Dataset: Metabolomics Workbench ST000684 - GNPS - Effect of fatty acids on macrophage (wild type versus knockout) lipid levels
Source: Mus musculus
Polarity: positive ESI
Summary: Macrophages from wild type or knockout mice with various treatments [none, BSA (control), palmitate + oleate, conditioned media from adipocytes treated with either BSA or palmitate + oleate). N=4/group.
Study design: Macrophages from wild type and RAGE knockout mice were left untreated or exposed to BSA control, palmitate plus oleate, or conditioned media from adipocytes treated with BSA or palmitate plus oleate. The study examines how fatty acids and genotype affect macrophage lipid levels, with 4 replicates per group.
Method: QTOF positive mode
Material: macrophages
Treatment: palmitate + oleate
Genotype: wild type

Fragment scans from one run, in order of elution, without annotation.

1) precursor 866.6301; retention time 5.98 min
<mz_array>866.625 808.576 807.575 184.073</mz_array>
<intensity_array>100 71 10 16</intensity_array>

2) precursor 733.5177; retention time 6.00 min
<mz_array>731.218 185.075 184.073 125.000</mz_array>
<intensity_array>9 44 100 8</intensity_array>

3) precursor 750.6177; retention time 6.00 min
<mz_array>750.613 732.534 578.523 565.526 565.504 390.278 361.275 186.078 185.075 184.073</mz_array>
<intensity_array>100 1 3 2 1 6 3 4 6 13</intensity_array>

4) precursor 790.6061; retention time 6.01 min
<mz_array>732.553 649.518 605.541 184.073</mz_array>
<intensity_array>100 9 19 14</intensity_array>

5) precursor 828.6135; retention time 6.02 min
<mz_array>769.479 645.486 643.586 623.503 184.073</mz_array>
<intensity_array>100 84 10 8 9</intensity_array>

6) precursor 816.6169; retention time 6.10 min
<mz_array>816.609 783.576 782.568 758.571 627.536 184.073</mz_array>
<intensity_array>44 4 4 100 10 17</intensity_array>

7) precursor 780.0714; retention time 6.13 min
<mz_array>760.573 759.571 758.568 721.478 639.556 597.483 591.537 575.502 184.072 146.981</mz_array>
<intensity_array>21 44 25 46 100 39 6 8 16 4</intensity_array>

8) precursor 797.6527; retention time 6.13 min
<mz_array>184.072</mz_array>
<intensity_array>100</intensity_array>

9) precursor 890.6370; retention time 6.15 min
<mz_array>890.634 832.584 630.550 613.550 184.072</mz_array>
<intensity_array>24 100 14 6 10</intensity_array>

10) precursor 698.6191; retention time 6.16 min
<mz_array>698.615 557.492 536.569 520.573 518.553 362.250 337.275 311.258 280.323 264.268</mz_array>
<intensity_array>100 3 2 3 5 3 5 2 10 13</intensity_array>

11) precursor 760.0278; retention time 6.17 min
<mz_array>758.146 186.077 185.075 184.073 125.000</mz_array>
<intensity_array>4 12 38 100 6</intensity_array>

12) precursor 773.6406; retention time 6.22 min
<mz_array>632.511 549.489 389.263 388.260 386.277 385.274 184.073</mz_array>
<intensity_array>16 11 10 12 24 19 100</intensity_array>

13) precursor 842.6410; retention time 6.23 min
<mz_array>784.585 184.072</mz_array>
<intensity_array>100 22</intensity_array>

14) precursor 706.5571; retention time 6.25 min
<mz_array>706.567 565.542 184.073</mz_array>
<intensity_array>100 50 21</intensity_array>

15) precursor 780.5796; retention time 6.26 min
<mz_array>721.481 639.557 597.484 591.537 184.073</mz_array>
<intensity_array>6 75 6 9 100</intensity_array>

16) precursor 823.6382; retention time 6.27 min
<mz_array>722.515 599.503 313.273 184.073</mz_array>
<intensity_array>8 100 8 10</intensity_array>

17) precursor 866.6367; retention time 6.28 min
<mz_array>866.633 808.587 184.072</mz_array>
<intensity_array>45 100 13</intensity_array>

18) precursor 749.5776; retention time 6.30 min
<mz_array>608.512 391.280 390.277 389.264 388.261 362.277 361.273 360.261 359.258 184.072</mz_array>
<intensity_array>100 37 42 44 52 72 64 62 54 31</intensity_array>

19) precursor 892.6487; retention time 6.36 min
<mz_array>892.646 834.601 184.072</mz_array>
<intensity_array>98 100 15</intensity_array>

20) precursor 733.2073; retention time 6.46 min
<mz_array>715.604 186.077 185.076 184.073</mz_array>
<intensity_array>4 10 28 100</intensity_array>

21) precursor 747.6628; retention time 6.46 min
<mz_array>730.521 607.509 508.281 385.274 364.262 184.073</mz_array>
<intensity_array>4 27 7 100 46 37</intensity_array>

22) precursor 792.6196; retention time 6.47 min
<mz_array>734.572 652.542 651.534 607.559 184.073</mz_array>
<intensity_array>25 4 100 15 8</intensity_array>

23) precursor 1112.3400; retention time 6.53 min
<mz_array>776.621 762.617 762.591 761.596 760.618 760.591 760.566 734.583 734.558 184.072</mz_array>
<intensity_array>21 16 12 78 18 100 54 21 13 10</intensity_array>

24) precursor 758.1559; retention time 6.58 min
<mz_array>617.573 185.076 184.073</mz_array>
<intensity_array>100 6 91</intensity_array>

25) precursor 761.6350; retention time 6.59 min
<mz_array>759.160 497.343 185.074 184.961 184.857 184.072 124.999 86.097</mz_array>
<intensity_array>25 4 41 6 7 100 10 4</intensity_array>

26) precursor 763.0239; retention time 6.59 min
<mz_array>186.077 185.076 184.073 125.000</mz_array>
<intensity_array>27 45 100 5</intensity_array>

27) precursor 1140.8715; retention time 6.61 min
<mz_array>762.593 761.591 760.584 184.073</mz_array>
<intensity_array>8 52 100 7</intensity_array>

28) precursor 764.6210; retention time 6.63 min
<mz_array>623.509 579.536 187.080 186.077 185.076 184.073</mz_array>
<intensity_array>8 100 9 39 38 80</intensity_array>

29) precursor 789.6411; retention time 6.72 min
<mz_array>787.088 605.551 604.538 187.080 186.077 185.076 184.072</mz_array>
<intensity_array>5 12 7 5 38 50 100</intensity_array>

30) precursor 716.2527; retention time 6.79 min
<mz_array>601.516 575.502 552.497 356.972 338.272 337.264 184.072</mz_array>
<intensity_array>14 100 4 4 5 5 18</intensity_array>

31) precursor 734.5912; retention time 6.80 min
<mz_array>734.587 593.572 184.072</mz_array>
<intensity_array>66 100 16</intensity_array>

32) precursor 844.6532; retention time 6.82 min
<mz_array>844.641 786.600 703.566 184.070</mz_array>
<intensity_array>43 100 9 12</intensity_array>

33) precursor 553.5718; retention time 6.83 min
<mz_array>553.570 535.560 517.545 282.281 279.317 264.268</mz_array>
<intensity_array>21 100 8 6 34 40</intensity_array>

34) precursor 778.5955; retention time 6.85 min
<mz_array>720.590 637.564 184.073</mz_array>
<intensity_array>100 50 16</intensity_array>

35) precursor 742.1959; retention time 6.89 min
<mz_array>740.236 683.495 627.527 601.564 601.522 537.532 486.291 380.315 364.290 363.292</mz_array>
<intensity_array>9 67 9 9 100 20 8 19 10 30</intensity_array>

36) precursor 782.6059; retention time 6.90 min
<mz_array>642.575 641.550 627.537 184.073</mz_array>
<intensity_array>4 100 45 43</intensity_array>

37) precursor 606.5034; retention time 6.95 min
<mz_array>589.492 571.499 571.467 361.274 339.288 287.240 285.242 269.228 203.180 133.104</mz_array>
<intensity_array>44 5 31 29 19 30 100 12 8 5</intensity_array>

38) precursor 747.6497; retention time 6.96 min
<mz_array>745.226 606.547 185.076 184.073 125.000</mz_array>
<intensity_array>15 15 46 100 8</intensity_array>

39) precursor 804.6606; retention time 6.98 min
<mz_array>804.655 746.606 184.073</mz_array>
<intensity_array>17 100 13</intensity_array>

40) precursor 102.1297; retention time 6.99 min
<mz_array>102.128 60.084 60.047</mz_array>
<intensity_array>100 26 74</intensity_array>

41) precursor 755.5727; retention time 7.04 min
<mz_array>755.571 614.549 613.555 392.312 391.310 390.306 389.301 366.269 365.263 364.265</mz_array>
<intensity_array>100 16 3 8 16 14 5 5 6 3</intensity_array>

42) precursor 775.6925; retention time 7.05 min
<mz_array>732.499 635.539 508.284 392.291 385.274 186.076 185.076 184.072</mz_array>
<intensity_array>10 30 7 57 100 18 29 80</intensity_array>

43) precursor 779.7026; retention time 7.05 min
<mz_array>638.549 394.301 393.297 391.282 390.308 389.304 388.281 387.280 386.277 184.072</mz_array>
<intensity_array>39 12 13 12 54 29 14 29 27 100</intensity_array>

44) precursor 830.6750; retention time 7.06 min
<mz_array>830.678 772.624 184.072</mz_array>
<intensity_array>20 100 11</intensity_array>

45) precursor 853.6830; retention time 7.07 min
<mz_array>853.674 796.623 795.610 752.555 713.623 654.554 629.548 575.520 574.516 184.072</mz_array>
<intensity_array>100 24 15 9 2 3 14 42 23 12</intensity_array>

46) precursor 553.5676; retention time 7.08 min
<mz_array>535.526 517.517 505.516 283.282 282.279 265.272 264.268 253.272 252.268</mz_array>
<intensity_array>100 24 8 13 12 70 66 8 9</intensity_array>

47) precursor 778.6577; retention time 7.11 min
<mz_array>637.553 415.321 393.296 392.292 390.278 389.305 387.281 386.278 385.274 364.261</mz_array>
<intensity_array>70 52 23 16 52 100 32 44 23 19</intensity_array>

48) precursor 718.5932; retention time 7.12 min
<mz_array>603.533 577.519 380.317 339.289 329.327</mz_array>
<intensity_array>6 100 10 20 6</intensity_array>

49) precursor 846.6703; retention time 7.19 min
<mz_array>846.668 788.616 184.072</mz_array>
<intensity_array>23 100 10</intensity_array>

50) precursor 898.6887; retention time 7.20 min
<mz_array>898.686 840.633 811.669 184.072</mz_array>
<intensity_array>100 2 17 10</intensity_array>

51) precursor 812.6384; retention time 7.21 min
<mz_array>810.080 794.662 185.075 184.073 124.999</mz_array>
<intensity_array>10 23 43 100 7</intensity_array>

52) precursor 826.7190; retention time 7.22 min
<mz_array>826.715 808.679 766.507 664.626 646.615 628.605 627.538 184.073</mz_array>
<intensity_array>100 1 4 20 8 1 1 24</intensity_array>

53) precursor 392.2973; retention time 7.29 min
<mz_array>280.164 279.157 168.037 167.033 150.026 149.023</mz_array>
<intensity_array>8 4 7 12 58 100</intensity_array>

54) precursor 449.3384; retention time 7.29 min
<mz_array>449.338 419.814 59.063</mz_array>
<intensity_array>100 5 50</intensity_array>

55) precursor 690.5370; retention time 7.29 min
<mz_array>690.539 672.566 575.507 549.540 549.508 436.281 392.294 378.280 313.272 299.263</mz_array>
<intensity_array>100 5 13 6 7 5 5 18 30 5</intensity_array>

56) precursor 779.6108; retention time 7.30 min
<mz_array>761.570 638.557 511.300 510.298 393.296 392.292 388.293 387.289 362.277 361.274</mz_array>
<intensity_array>6 52 6 4 35 42 100 61 5 4</intensity_array>

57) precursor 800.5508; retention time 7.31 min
<mz_array>798.111 782.659 185.075 184.072 124.999</mz_array>
<intensity_array>7 14 31 100 4</intensity_array>

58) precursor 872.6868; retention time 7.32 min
<mz_array>814.630 184.074</mz_array>
<intensity_array>100 12</intensity_array>

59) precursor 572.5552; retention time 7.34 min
<mz_array>572.562 555.529 537.521 313.275 299.290</mz_array>
<intensity_array>39 8 100 41 45</intensity_array>

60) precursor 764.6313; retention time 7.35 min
<mz_array>764.638 623.612 579.531 184.072</mz_array>
<intensity_array>100 82 17 5</intensity_array>

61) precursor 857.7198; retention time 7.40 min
<mz_array>799.665 716.616 184.072</mz_array>
<intensity_array>100 6 19</intensity_array>

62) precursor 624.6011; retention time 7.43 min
<mz_array>624.600 589.580 589.545 566.535 557.548 548.549 525.548 264.271 101.110 59.063</mz_array>
<intensity_array>100 1 2 2 1 2 3 3 1 13</intensity_array>

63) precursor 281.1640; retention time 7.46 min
<mz_array>281.164 207.091 206.088 205.085 151.028 150.026 149.023</mz_array>
<intensity_array>30 17 7 6 100 67 58</intensity_array>

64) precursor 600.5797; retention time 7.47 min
<mz_array>600.574 583.552 565.542 329.327 327.310 313.273 311.257</mz_array>
<intensity_array>64 8 100 69 7 14 40</intensity_array>

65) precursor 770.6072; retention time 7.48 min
<mz_array>770.598 768.185 735.629 711.527 629.620 629.547 587.538 577.518 565.557 184.071</mz_array>
<intensity_array>100 1 1 14 1 17 1 1 3 1</intensity_array>

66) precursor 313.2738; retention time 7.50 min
<mz_array>313.272 257.249 205.085 149.022 137.130 91.054 71.086 57.071</mz_array>
<intensity_array>100 4 12 35 2 30 1 2</intensity_array>

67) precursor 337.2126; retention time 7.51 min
<mz_array>337.213 279.093 59.062</mz_array>
<intensity_array>52 5 100</intensity_array>

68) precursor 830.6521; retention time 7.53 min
<mz_array>830.650 827.994 813.671 772.614 770.528 689.579 472.359 359.254 185.076 184.073</mz_array>
<intensity_array>100 1 1 6 1 1 1 1 3 15</intensity_array>

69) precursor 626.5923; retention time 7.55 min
<mz_array>626.598 609.563 591.560 339.289 337.273 329.327 328.326 327.310 263.244</mz_array>
<intensity_array>83 10 100 22 54 61 5 13 4</intensity_array>

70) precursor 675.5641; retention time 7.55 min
<mz_array>658.579 640.555 577.531 387.288 328.336 328.319 313.254 215.177 189.162 59.063</mz_array>
<intensity_array>100 24 17 58 27 59 13 15 6 6</intensity_array>

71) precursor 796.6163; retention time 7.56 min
<mz_array>778.652 737.563 655.566 616.602 598.592 264.268 184.072</mz_array>
<intensity_array>100 6 27 39 9 17 5</intensity_array>

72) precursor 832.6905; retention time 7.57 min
<mz_array>803.645 803.123 792.540 774.639 630.615 613.602 612.595 517.849 185.074 184.073</mz_array>
<intensity_array>5 12 6 100 12 6 14 5 5 30</intensity_array>

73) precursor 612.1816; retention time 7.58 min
<mz_array>612.186 577.512 357.068 355.068 341.298 340.295 339.283 314.277 313.266 312.261</mz_array>
<intensity_array>55 100 14 11 13 20 23 13 18 11</intensity_array>

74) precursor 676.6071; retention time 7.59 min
<mz_array>676.611 659.596 659.569 641.573 388.287 387.303 387.281 329.323 313.246 201.160</mz_array>
<intensity_array>100 25 17 19 11 7 23 50 16 3</intensity_array>

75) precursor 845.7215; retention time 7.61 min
<mz_array>845.720 787.669 184.073</mz_array>
<intensity_array>19 100 15</intensity_array>

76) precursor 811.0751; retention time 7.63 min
<mz_array>787.676 776.598 752.584 751.581 750.576 649.633 628.591 627.585 626.578 184.073</mz_array>
<intensity_array>83 15 100 76 24 17 39 50 20 62</intensity_array>

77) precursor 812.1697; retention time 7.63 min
<mz_array>812.162 810.657 809.650 788.673 787.677 776.588 753.587 752.584 627.538 184.073</mz_array>
<intensity_array>47 100 89 71 71 27 46 31 87 94</intensity_array>

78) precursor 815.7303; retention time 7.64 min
<mz_array>813.086 797.681 186.078 185.076 184.073</mz_array>
<intensity_array>6 13 18 45 100</intensity_array>

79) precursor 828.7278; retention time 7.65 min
<mz_array>810.683 785.549 768.523 687.598 666.638 648.624 630.619 185.076 184.073</mz_array>
<intensity_array>6 7 23 6 100 46 5 5 57</intensity_array>

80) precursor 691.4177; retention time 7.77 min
<mz_array>691.417 413.266 301.140</mz_array>
<intensity_array>34 100 33</intensity_array>

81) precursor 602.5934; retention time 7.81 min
<mz_array>602.594 585.568 567.557 329.328 313.274</mz_array>
<intensity_array>25 9 100 65 64</intensity_array>

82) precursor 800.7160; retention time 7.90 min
<mz_array>782.710 659.597 620.655 602.644 280.321 184.073</mz_array>
<intensity_array>34 100 19 4 9 69</intensity_array>

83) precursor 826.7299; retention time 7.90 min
<mz_array>808.723 767.596 685.612 646.672 628.658 280.321 184.072</mz_array>
<intensity_array>100 8 85 45 12 23 28</intensity_array>

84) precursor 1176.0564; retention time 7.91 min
<mz_array>853.408 853.372 853.350 750.026 607.603 607.542 607.506 606.557 592.503 591.492</mz_array>
<intensity_array>8 14 21 18 7 77 23 7 16 100</intensity_array>

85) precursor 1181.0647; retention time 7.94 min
<mz_array>1181.066 612.557 595.528 586.538 577.519 569.516 551.504 339.289 313.274</mz_array>
<intensity_array>21 100 14 29 67 5 60 29 44</intensity_array>

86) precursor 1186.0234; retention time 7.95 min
<mz_array>1186.020 617.511 591.494</mz_array>
<intensity_array>43 100 39</intensity_array>

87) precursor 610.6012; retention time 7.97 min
<mz_array>610.604 592.626 592.590 592.558 575.509 574.604 561.528 339.289 328.322 280.324</mz_array>
<intensity_array>51 100 33 59 29 25 22 49 35 45</intensity_array>

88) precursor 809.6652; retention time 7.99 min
<mz_array>791.621 668.608 541.349 418.341 417.338 393.296 392.293</mz_array>
<intensity_array>7 47 7 100 61 32 40</intensity_array>

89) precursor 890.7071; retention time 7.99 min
<mz_array>890.698 803.676 612.555 595.542 577.518 339.289 313.276 279.158 184.072 149.022</mz_array>
<intensity_array>100 22 35 5 53 16 17 17 6 7</intensity_array>

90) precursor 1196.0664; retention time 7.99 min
<mz_array>1196.063 644.549 644.521 643.528 627.535 617.513 617.491 601.538 575.503 574.534</mz_array>
<intensity_array>100 6 6 93 5 14 6 78 24 5</intensity_array>

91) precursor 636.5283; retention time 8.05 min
<mz_array>619.586 619.549 618.622 601.587 601.511 600.598 339.292 278.305 264.269</mz_array>
<intensity_array>6 5 100 4 5 7 4 5 23</intensity_array>

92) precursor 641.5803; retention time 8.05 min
<mz_array>641.582 624.555 606.546 605.545 604.540 342.300 341.297 340.294 339.291</mz_array>
<intensity_array>53 11 100 4 6 22 39 35 12</intensity_array>

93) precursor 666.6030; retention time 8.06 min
<mz_array>666.596 649.570 648.621 631.560 551.502 366.306 344.313 343.312 341.296 340.293</mz_array>
<intensity_array>100 5 3 14 77 4 4 4 4 5</intensity_array>

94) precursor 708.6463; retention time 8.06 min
<mz_array>708.647 691.639 691.469 690.536 673.621 593.580 593.516 339.290 336.195 88.112</mz_array>
<intensity_array>100 10 5 7 10 13 5 5 9 43</intensity_array>

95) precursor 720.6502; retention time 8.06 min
<mz_array>660.536 660.498 629.619 605.542 579.530 578.513 378.242 322.214 321.207 184.071</mz_array>
<intensity_array>12 63 15 56 100 13 13 50 51 45</intensity_array>

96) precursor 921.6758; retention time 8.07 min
<mz_array>839.689 780.610 643.527 301.142</mz_array>
<intensity_array>36 7 100 12</intensity_array>

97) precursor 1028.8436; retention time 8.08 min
<mz_array>1028.846 815.685 638.571 623.497 621.535 603.536 603.504 391.288 339.292 149.023</mz_array>
<intensity_array>20 6 100 7 20 50 5 74 27 7</intensity_array>

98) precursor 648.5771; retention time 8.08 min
<mz_array>631.558 630.610 613.551 612.600 266.275 265.272 264.268</mz_array>
<intensity_array>20 100 8 11 6 16 13</intensity_array>

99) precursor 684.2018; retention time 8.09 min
<mz_array>684.201 489.049 429.090 400.976 355.071 341.017 281.051 267.001 221.084 207.031</mz_array>
<intensity_array>100 1 27 2 10 14 3 2 4 3</intensity_array>

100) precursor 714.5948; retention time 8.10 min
<mz_array>697.581 679.569 599.499 415.323 387.293 367.317 341.286 339.288 313.268</mz_array>
<intensity_array>100 30 20 48 10 15 10 56 6</intensity_array>
